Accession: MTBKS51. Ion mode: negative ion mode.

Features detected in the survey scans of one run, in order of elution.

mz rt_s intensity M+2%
132.867 3 5.1e0 -
136.909 4 5.5e0 -
206.976 5 1.6e1 -
100.934 6 8.1e0 -
615.689 6 5.1e0 -
178.973 7 8.1e0 -
188.874 7 4.1e0 -
183.012 8 2.0e1 -
132.867 8 5.1e0 -
219.858 8 4.1e0 -
134.986 9 9.1e0 -
129.877 9 4.1e0 -
134.860 11 5.1e0 -
159.895 11 9.1e0 -
100.930 11 8.1e0 -
146.939 12 1.5e1 -
160.891 12 9.1e0 -
118.997 12 7.2e0 -
150.920 12 4.1e0 -
190.924 13 2.0e1 -
206.973 13 2.0e1 -
134.991 13 1.2e1 -
307.861 13 7.1e0 -
173.871 14 1.4e1 -
161.892 15 6.1e0 -
128.928 15 4.1e0 -
105.936 15 3.0e0 -
217.856 16 7.1e0 -
145.941 16 8.1e0 -
219.840 16 3.0e0 -
162.980 17 1.3e1 -
115.917 18 4.1e0 -
142.902 18 3.0e0 -
162.893 20 8.1e0 -
161.895 21 5.1e0 -
118.992 22 7.0e0 -
173.870 23 1.5e1 -
117.930 23 5.1e0 -
145.933 24 8.4e0 -
164.903 25 5.1e0 -
101.945 25 8.1e0 -
218.866 26 9.1e0 -
262.859 26 8.0e0 -
116.928 26 2.4e1 -
183.014 26 1.6e1 -
159.895 26 7.1e0 -
100.932 26 4.1e0 -
146.888 27 4.5e0 -
172.868 27 4.1e0 -
132.866 28 5.1e0 -
101.931 28 3.0e0 -
118.995 29 8.1e0 -
101.950 29 5.5e0 -
152.902 29 5.1e0 -
162.888 29 1.2e1 -
146.935 30 2.4e1 -
130.888 30 3.0e0 -
118.991 31 1.2e1 -
182.901 31 4.1e0 -
104.927 31 3.0e0 -
129.878 31 3.0e0 -
453.771 32 3.0e0 -
206.974 32 1.5e1 -
114.952 32 4.1e0 -
263.864 33 1.0e1 -
134.869 33 7.4e0 -
253.841 33 3.0e0 -
115.921 34 5.1e0 -
118.937 34 4.1e0 -
161.892 34 5.1e0 -
129.883 35 6.1e0 -
105.936 35 3.0e0 -
262.857 36 1.5e1 -
161.897 36 6.1e0 -
158.895 36 5.1e0 -
147.892 36 4.1e0 -
323.872 36 3.0e0 -
137.007 37 4.9e1 -
217.854 37 1.0e1 -
150.918 37 6.1e0 -
134.982 38 1.0e1 -
101.953 38 7.1e0 -
103.920 38 1.2e1 -
100.935 38 5.1e0 -
116.925 39 2.9e1 -
190.930 39 1.5e1 -
206.976 39 1.4e1 -
320.780 39 3.0e0 -
183.015 40 1.5e1 -
103.952 40 4.1e0 -
146.937 40 1.9e1 -
180.899 40 6.1e0 -
115.918 40 5.1e0 -
101.947 41 6.1e0 -
345.894 42 7.2e0 -
761.821 43 4.6e1 -
877.792 43 3.3e1 -
962.820 43 6.1e0 -
534.867 43 4.9e1 -
728.878 43 4.3e1 -
